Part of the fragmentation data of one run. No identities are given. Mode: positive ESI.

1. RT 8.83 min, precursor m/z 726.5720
major (30-100%) | 90.981; 103.087; 166.130; 171.137; 179.108; 184.893; 185.889; 202.196; 222.147; 267.101; 270.707; 325.794; 363.261; 388.768; 483.363; 546.775; 562.123; 705.690
moderate (10-30%) | 158.965; 172.143; 218.923; 226.955; 272.338; 299.057; 395.219; 398.153; 420.880; 492.726; 506.728; 514.842; 641.466; 679.711; 693.624; 722.467; 724.553; 724.628

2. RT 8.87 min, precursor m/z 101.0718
major (30-100%) | 100.509; 101.071

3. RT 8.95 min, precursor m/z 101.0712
major (30-100%) | 101.071

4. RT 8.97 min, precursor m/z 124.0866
major (30-100%) | 124.089
moderate (10-30%) | 123.093

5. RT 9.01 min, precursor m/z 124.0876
major (30-100%) | 124.088
moderate (10-30%) | 123.090; 123.966; 124.034

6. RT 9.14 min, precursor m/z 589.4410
major (30-100%) | 115.113; 117.092; 158.970; 173.151; 175.133; 347.000
moderate (10-30%) | 101.096; 107.967; 144.995; 224.884; 226.945; 231.160; 231.191; 233.169; 234.178; 244.849; 271.233; 300.944; 302.774; 303.148; 320.861; 383.289; 407.292; 424.948; 459.327; 462.839; 485.717; 518.393; 520.754; 533.451; 534.462; 575.407; 586.378; 587.417; 587.434; 587.563

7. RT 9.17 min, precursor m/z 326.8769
major (30-100%) | 80.953; 90.978; 126.038; 158.966; 159.969; 162.902; 175.137; 215.886; 233.901; 242.847; 256.902; 258.881; 270.847; 310.842; 312.196; 314.924; 325.144
moderate (10-30%) | 139.103; 184.890; 245.145; 282.138; 325.259

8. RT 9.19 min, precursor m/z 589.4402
major (30-100%) | 97.064; 99.080; 101.096; 111.115; 115.114; 117.091; 137.103; 159.937; 173.155; 175.135; 184.886; 203.172; 252.870; 283.138; 291.219; 291.250; 320.872; 482.363; 535.423
moderate (10-30%) | 80.946; 102.098; 116.113; 158.963; 226.948; 255.241; 284.816; 308.896; 349.244; 384.753; 397.241; 409.180; 454.761; 455.181; 489.717; 544.736; 586.446

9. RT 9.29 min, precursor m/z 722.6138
major (30-100%) | 227.202; 255.231; 722.611
moderate (10-30%) | 157.119; 188.904; 190.918; 228.203; 233.898; 256.962; 265.065; 265.088; 271.237; 304.836; 334.815; 336.986; 352.868; 375.286; 376.794; 384.773; 400.911; 429.265; 518.113; 557.767; 574.363; 640.442; 640.952; 641.119; 674.146; 674.182; 674.688; 687.471; 719.526; 719.905; 720.551
minor (0-10%) | 352.802; 580.482

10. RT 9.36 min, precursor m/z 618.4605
major (30-100%) | 101.098; 115.112; 116.118; 117.089; 121.097; 158.959; 173.155; 174.139; 175.135; 175.177; 227.198; 233.177; 257.217; 284.920; 291.206; 312.140; 349.253; 479.376; 480.388; 523.403; 542.688; 589.435
moderate (10-30%) | 135.100; 162.912; 176.133; 177.142; 199.163; 236.933; 255.245; 399.964; 440.867; 448.787; 548.757; 563.227; 596.726; 615.494

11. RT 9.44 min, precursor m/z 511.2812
major (30-100%) | 133.083; 142.939; 143.963; 144.942; 160.955; 184.891; 206.878; 228.887; 244.849; 274.807; 306.902; 325.819; 350.798; 383.421; 418.798; 435.221; 466.846; 469.327; 470.379; 484.714; 502.833; 509.430; 509.475; 511.276
moderate (10-30%) | 175.037; 175.142; 225.119; 227.926; 262.849; 376.932; 381.318; 467.387; 471.099; 473.108; 489.818; 493.414

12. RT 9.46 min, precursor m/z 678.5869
major (30-100%) | 227.201; 255.234; 678.588
moderate (10-30%) | 77.874; 101.094; 117.094; 133.083; 142.937; 151.100; 191.036; 193.157; 200.948; 222.149; 225.743; 228.201; 229.209; 256.237; 270.978; 276.877; 284.216; 284.821; 291.239; 308.903; 321.260; 349.255; 385.252; 397.253; 452.369; 482.362; 486.343; 504.667; 505.672; 511.275; 645.546; 658.408; 675.839

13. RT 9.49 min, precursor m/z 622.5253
major (30-100%) | 115.114; 171.139; 199.172; 282.195; 622.526
moderate (10-30%) | 91.979; 107.967; 172.139; 173.157; 173.180; 175.137; 177.111; 183.000; 185.159; 190.901; 200.174; 213.928; 216.926; 226.952; 231.197; 250.216; 282.819; 283.737; 284.823; 286.907; 288.046; 296.977; 325.220; 344.771; 399.451; 445.764; 480.374; 552.750; 575.121; 584.642; 619.439

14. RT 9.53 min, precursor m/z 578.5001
major (30-100%) | 171.139; 199.170; 578.501
moderate (10-30%) | 117.094; 119.090; 133.092; 136.093; 142.934; 164.919; 172.142; 226.955; 231.185; 294.936; 318.874; 354.895; 407.152; 421.782; 445.760; 463.943; 563.359
minor (0-10%) | 107.967; 116.053; 141.162; 164.946; 242.928; 249.133; 249.155; 286.281; 353.260; 394.923; 409.044; 442.868; 552.891; 575.216; 575.517; 576.318

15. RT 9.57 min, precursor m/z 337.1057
major (30-100%) | 140.068; 191.179; 202.133; 277.940; 337.107
moderate (10-30%) | 107.969; 135.005; 170.159; 200.028; 226.949; 253.099; 308.907; 318.245; 319.300

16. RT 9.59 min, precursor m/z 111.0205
major (30-100%) | 108.516

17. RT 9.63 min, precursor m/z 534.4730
major (30-100%) | 171.138; 172.141; 199.168; 534.472
moderate (10-30%) | 107.072; 116.124; 117.094; 173.148; 174.149; 175.132; 200.188; 227.080; 227.200; 232.980; 279.942; 281.297; 291.219; 302.819; 310.845; 328.843; 328.991; 347.185; 352.800; 369.795; 391.332; 396.017; 398.748; 441.739; 450.764; 490.733; 503.109; 517.447; 532.473
minor (0-10%) | 199.963; 253.102; 299.304

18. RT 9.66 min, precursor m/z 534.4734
major (30-100%) | 90.976; 132.991; 171.138; 172.143; 199.171; 296.871; 534.478
moderate (10-30%) | 107.969; 116.120; 158.978; 173.154; 184.889; 199.199; 206.872; 226.954; 233.181; 261.109; 276.821; 282.820; 284.802; 296.087; 311.220; 321.224; 322.226; 326.928; 348.854; 350.836; 352.797; 368.845; 420.786; 422.840; 459.300; 467.142; 489.250; 491.420; 517.443

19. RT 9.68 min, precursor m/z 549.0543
major (30-100%) | 104.956; 115.079; 115.111; 116.877; 117.096; 148.034; 173.156; 174.159; 185.137; 191.165; 194.142; 243.945; 272.200; 273.177; 279.889; 285.860; 301.220; 341.732; 348.769; 371.246; 379.256; 395.018; 407.309; 485.346; 488.310; 523.348; 528.001; 528.093; 537.992
moderate (10-30%) | 175.032; 410.879

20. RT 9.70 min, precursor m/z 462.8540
major (30-100%) | 158.967; 226.953; 289.147; 348.802; 370.852; 447.381
moderate (10-30%) | 90.977; 141.160; 176.973; 210.087; 250.861; 252.849; 261.112; 265.220; 294.942; 303.827; 310.821; 326.875; 346.793; 350.843; 351.831; 363.144; 416.864; 420.366; 420.436; 421.341; 421.370; 423.003; 434.396; 448.416

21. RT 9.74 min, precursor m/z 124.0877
major (30-100%) | 124.088
moderate (10-30%) | 123.093; 124.041
minor (0-10%) | 123.973

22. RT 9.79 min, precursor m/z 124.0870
major (30-100%) | 124.087
moderate (10-30%) | 92.058

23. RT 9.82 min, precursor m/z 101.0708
major (30-100%) | 94.158; 101.071

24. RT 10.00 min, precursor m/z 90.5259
major (30-100%) | 79.017; 88.024
minor (0-10%) | 77.948; 81.016; 86.980; 87.003; 87.014; 87.887; 88.877; 89.001

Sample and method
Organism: Homo sapiens
MS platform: maXis
Treatment: personal products resumed
Material: skin swab, Armpit
Clinical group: healthy
Method: C18 positive ESI, maXis Q-TOF
Time: week 9
Title: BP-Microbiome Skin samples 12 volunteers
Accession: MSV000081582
